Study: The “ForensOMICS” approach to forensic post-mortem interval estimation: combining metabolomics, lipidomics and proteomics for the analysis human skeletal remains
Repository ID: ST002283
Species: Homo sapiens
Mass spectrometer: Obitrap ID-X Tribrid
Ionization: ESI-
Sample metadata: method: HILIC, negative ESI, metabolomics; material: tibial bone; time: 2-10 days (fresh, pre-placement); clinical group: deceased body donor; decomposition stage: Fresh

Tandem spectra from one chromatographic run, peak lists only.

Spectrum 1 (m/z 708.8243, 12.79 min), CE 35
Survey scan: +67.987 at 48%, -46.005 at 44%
158.046 629
174.956 999
207.057 706
215.274 622
224.869 559
260.234 725
275.262 614
288.242 576
301.840 586

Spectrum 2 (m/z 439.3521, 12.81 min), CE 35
79.891 412
108.017 383
144.955 405
166.923 999
243.309 399

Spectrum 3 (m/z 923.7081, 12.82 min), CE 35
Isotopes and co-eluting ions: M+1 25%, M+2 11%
108.071 215
115.965 226
123.017 252
133.894 269
148.987 288
170.121 273
429.759 353
745.609 999
877.707 999

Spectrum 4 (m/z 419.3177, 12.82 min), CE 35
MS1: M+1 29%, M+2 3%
109.890 328
138.170 371
357.282 999
394.968 500

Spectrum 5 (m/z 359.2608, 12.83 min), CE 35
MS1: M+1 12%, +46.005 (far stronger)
79.976 169
99.931 191
247.309 187
296.836 201
331.266 999
332.217 190

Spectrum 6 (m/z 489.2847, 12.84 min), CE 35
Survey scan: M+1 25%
74.925 373
112.985 999
169.075 410
287.038 375
390.909 439

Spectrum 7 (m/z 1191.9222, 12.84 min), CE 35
109.970 280
115.885 231
119.895 273
166.006 393
205.963 421
468.802 421
520.377 407
702.302 398
1013.824 999
1037.239 435
1055.869 980

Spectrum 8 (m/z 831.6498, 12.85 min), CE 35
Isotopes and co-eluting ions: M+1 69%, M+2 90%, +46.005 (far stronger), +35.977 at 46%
89.872 432
102.899 533
107.080 608
110.000 495
115.848 639
147.016 817
187.162 842
272.216 999
667.766 948

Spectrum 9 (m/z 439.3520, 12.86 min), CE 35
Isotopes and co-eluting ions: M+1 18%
144.907 999
230.139 820
276.115 912
277.300 954
277.318 886
292.219 888
367.714 869
413.005 989

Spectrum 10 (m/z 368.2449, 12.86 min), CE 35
71.878 706
110.011 648
117.852 639
130.865 627
296.096 776
310.131 750
324.091 999

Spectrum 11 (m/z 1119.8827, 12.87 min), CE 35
287.755 111
299.933 115
355.237 126
362.100 120
366.128 128
480.818 118
514.965 123
875.470 128
941.779 999

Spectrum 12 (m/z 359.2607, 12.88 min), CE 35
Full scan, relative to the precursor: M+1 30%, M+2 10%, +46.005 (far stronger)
164.927 311
169.887 252
313.257 256
331.266 999

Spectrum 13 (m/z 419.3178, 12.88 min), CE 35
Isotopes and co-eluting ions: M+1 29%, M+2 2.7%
85.014 309
89.024 629
89.975 409
357.283 999
377.731 359
386.894 351
391.665 331

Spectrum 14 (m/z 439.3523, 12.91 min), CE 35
71.090 272
83.937 288
115.902 302
123.951 333
141.904 299
153.857 330
166.924 999
213.230 301
303.167 288
317.718 292
362.275 288
392.829 268

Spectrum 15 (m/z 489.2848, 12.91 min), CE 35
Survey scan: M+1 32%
68.995 393
112.985 999
157.053 276
340.946 297

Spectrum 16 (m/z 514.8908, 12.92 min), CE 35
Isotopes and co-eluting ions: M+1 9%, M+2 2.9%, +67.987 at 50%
82.096 970
84.953 920
87.018 815
98.087 821
100.001 865
164.887 825
165.893 889
174.955 985
211.904 993
307.095 839
307.912 999
339.715 989

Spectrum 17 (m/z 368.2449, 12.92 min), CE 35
115.041 424
134.871 415
138.958 365
199.044 387
224.076 726
268.066 463
296.097 752
324.092 999
327.105 409

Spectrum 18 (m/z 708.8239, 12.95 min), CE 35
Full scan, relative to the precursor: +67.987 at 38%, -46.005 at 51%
83.060 352
164.927 765
174.956 999
232.915 432
262.289 348
300.902 530
368.890 689
414.154 334
629.843 388

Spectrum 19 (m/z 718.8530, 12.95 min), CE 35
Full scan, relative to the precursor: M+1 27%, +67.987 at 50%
174.956 999
242.944 489
248.906 239
292.284 231
310.932 256
323.378 213
352.707 222
372.717 210
378.919 535
400.779 240
409.221 219
428.981 249
484.198 252
672.365 322

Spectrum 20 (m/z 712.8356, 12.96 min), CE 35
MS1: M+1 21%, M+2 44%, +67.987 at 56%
125.056 141
174.956 604
191.185 131
270.236 129
304.915 999
337.330 138
372.902 271
440.832 149
440.886 197
459.928 143
494.808 148

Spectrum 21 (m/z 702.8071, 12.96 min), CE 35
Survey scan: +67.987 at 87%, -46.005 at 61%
97.917 434
148.834 436
164.927 656
165.962 470
174.956 869
194.197 480
200.799 435
217.099 528
294.885 999
304.913 922
416.673 457
430.862 457
599.059 512
651.789 443

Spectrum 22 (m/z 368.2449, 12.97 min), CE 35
61.093 356
66.960 367
79.057 328
183.050 425
199.044 375
201.777 402
224.076 999
296.097 829
324.091 709

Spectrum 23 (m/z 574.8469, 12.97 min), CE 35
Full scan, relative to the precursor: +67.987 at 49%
142.014 276
158.080 278
166.924 999
174.955 536
177.903 275
268.058 265
292.240 331
300.763 270
360.416 276

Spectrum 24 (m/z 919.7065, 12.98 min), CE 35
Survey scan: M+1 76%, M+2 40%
610.507 22
628.519 24
741.604 218
742.607 999
874.703 462

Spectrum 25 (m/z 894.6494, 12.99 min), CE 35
93.981 440
104.864 525
107.848 597
175.978 893
250.825 895
285.927 867
336.357 981
416.307 999

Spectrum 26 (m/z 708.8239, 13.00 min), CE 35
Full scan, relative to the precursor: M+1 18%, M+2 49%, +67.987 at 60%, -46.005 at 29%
92.894 309
102.997 370
106.055 346
164.927 860
174.956 999
223.802 359
229.286 327
232.914 475
237.118 414
242.944 373
244.177 335
300.902 634
306.374 375
322.819 384
368.891 631
628.452 381
667.667 421

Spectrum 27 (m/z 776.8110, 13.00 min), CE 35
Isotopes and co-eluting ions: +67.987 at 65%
95.063 420
113.893 666
143.129 606
175.908 786
185.950 775
196.090 869
238.004 859
430.294 999
446.744 938
490.231 884
662.441 885

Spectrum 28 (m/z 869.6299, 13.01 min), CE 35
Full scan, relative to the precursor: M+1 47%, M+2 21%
94.990 437
98.134 454
115.853 669
162.203 746
233.080 760
280.926 809
282.288 999
454.844 857

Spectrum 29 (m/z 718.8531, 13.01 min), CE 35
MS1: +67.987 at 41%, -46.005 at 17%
137.901 228
142.149 212
169.833 269
174.957 999
242.944 656
310.932 322
322.866 237
378.919 571

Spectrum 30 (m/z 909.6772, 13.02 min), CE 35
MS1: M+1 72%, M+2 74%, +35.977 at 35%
135.984 619
138.843 726
150.050 700
150.992 721
153.143 670
178.863 685
241.075 827
245.307 825
250.134 913
298.035 847
373.333 999
456.211 877
492.723 908
723.098 906

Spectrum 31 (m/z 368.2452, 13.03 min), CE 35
179.812 320
189.130 335
224.076 895
226.019 358
256.314 373
263.188 377
296.095 424
324.092 999

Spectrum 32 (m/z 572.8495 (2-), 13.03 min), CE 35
161.055 190
161.706 165
164.926 999
173.402 985
173.411 657
174.955 681
232.913 743
233.984 164
242.942 385
248.547 164
300.900 621
310.930 452
326.395 183
368.888 862
608.426 190
663.038 170
767.636 189
985.242 215

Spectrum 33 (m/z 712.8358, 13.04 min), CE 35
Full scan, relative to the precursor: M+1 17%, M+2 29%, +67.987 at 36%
98.871 212
108.876 165
146.961 219
148.927 200
174.956 999
242.174 176
253.766 178
290.951 215
304.915 940
372.902 441
404.097 230
440.890 454

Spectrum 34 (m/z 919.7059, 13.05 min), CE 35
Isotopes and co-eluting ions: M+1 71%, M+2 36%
610.510 30
741.604 181
742.607 999
874.703 375

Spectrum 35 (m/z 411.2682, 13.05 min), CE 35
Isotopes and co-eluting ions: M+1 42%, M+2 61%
68.062 429
78.918 999
103.101 434
208.185 438

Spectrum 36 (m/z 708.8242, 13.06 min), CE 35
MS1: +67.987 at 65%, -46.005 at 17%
164.927 999
174.956 778
232.915 845
300.903 463

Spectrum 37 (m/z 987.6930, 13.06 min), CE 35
112.985 44
127.108 22
190.979 27
272.838 29
348.044 33
377.333 27
410.156 28
663.836 30
687.486 68
802.383 32
817.092 35
941.780 999

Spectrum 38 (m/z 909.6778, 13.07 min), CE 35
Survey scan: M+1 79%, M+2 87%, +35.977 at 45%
107.949 600
122.076 605
148.037 738
174.043 719
188.070 950
335.264 916
394.320 880
482.917 838
595.391 966
803.409 985
839.265 999

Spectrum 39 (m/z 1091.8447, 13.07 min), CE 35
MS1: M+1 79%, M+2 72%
106.873 549
134.889 730
203.162 778
576.442 999
651.172 943

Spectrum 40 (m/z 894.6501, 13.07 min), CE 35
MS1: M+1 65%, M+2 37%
94.118 424
123.969 597
165.973 735
272.046 999
303.710 842

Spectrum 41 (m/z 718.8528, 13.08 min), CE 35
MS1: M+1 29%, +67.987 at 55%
104.027 176
133.137 182
157.851 174
163.959 175
174.956 999
228.818 169
242.944 627
262.121 158
274.977 165
299.777 190
310.931 519
378.919 539

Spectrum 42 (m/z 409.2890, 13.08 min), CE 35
72.053 707
85.109 795
96.856 749
120.055 748
125.840 703
134.964 683
147.191 684
267.235 775
391.233 999

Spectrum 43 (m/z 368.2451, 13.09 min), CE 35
104.897 451
124.115 485
228.254 452
276.186 444
296.097 792
324.091 999
363.794 475

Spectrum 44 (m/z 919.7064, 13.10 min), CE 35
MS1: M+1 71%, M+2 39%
610.510 26
741.605 213
742.607 999
874.703 388

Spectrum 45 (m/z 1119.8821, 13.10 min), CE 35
126.134 49
164.147 48
433.783 60
456.809 61
462.690 64
941.780 999
1055.871 74

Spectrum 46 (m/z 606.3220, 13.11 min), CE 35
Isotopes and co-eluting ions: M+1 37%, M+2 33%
263.857 823
325.874 999
353.996 849
418.290 829
428.697 989
551.358 938

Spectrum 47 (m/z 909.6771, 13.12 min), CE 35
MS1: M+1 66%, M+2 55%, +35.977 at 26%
98.886 552
121.914 596
122.891 703
152.968 673
455.706 971
503.575 920
504.986 809
538.264 963
752.719 893
845.038 907
887.295 999
895.920 982

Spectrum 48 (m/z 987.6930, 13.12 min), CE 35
112.985 41
215.913 24
281.286 25
449.461 23
515.134 23
550.548 27
687.484 57
941.780 999

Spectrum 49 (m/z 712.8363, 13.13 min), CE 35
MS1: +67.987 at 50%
172.964 194
174.956 834
208.834 210
245.090 167
267.846 179
288.796 178
304.914 999
318.868 273
341.663 195
372.903 216
440.889 293
537.011 200

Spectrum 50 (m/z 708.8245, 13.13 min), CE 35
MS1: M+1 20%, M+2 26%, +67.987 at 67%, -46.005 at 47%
145.018 302
160.200 366
164.928 999
168.001 315
174.956 787
232.915 412
237.081 322
335.961 400
368.890 513
485.194 323
618.744 377
645.138 317

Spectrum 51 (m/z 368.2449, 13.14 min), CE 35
63.002 376
77.903 431
84.950 451
85.974 439
113.048 369
135.153 362
224.076 944
322.073 427
324.093 999

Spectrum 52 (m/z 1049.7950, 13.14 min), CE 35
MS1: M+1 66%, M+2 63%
105.893 531
262.200 910
278.103 803
445.166 999
498.458 920
559.156 855
571.320 974

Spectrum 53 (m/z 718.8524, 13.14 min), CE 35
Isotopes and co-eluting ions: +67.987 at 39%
132.912 216
174.956 999
242.943 427
369.958 241
378.919 348
460.129 215
489.533 199
510.240 249
522.105 285
541.857 235
553.699 240
629.421 231

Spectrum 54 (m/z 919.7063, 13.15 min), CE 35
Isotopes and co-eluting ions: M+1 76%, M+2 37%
609.509 30
610.509 36
741.604 230
742.607 999
874.703 440
874.802 21

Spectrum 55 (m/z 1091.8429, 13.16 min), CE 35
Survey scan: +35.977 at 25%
108.148 505
119.009 576
122.143 760
142.861 578
184.069 703
210.880 762
248.266 841
313.863 918
526.459 927
567.795 891
819.015 955
986.562 999

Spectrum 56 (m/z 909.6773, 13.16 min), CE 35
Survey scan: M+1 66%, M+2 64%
113.895 668
137.020 724
319.860 988
326.847 862
565.955 910
646.946 859
723.201 865
758.305 999
850.605 932

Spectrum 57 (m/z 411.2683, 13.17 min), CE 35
78.918 999
81.051 346
86.095 428
218.922 386

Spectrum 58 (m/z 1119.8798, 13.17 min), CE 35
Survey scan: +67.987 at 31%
108.882 29
113.133 36
121.110 33
131.156 44
209.800 47
214.936 53
280.259 59
298.994 59
552.557 53
728.279 57
941.781 999

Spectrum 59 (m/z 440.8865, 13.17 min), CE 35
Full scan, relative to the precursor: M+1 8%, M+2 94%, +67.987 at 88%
80.104 59
146.960 317
174.955 999
280.280 59
304.913 833
315.082 54
318.335 65
346.277 61
427.918 70

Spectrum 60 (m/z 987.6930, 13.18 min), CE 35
112.985 41
218.087 22
687.485 39
923.762 46
941.780 999
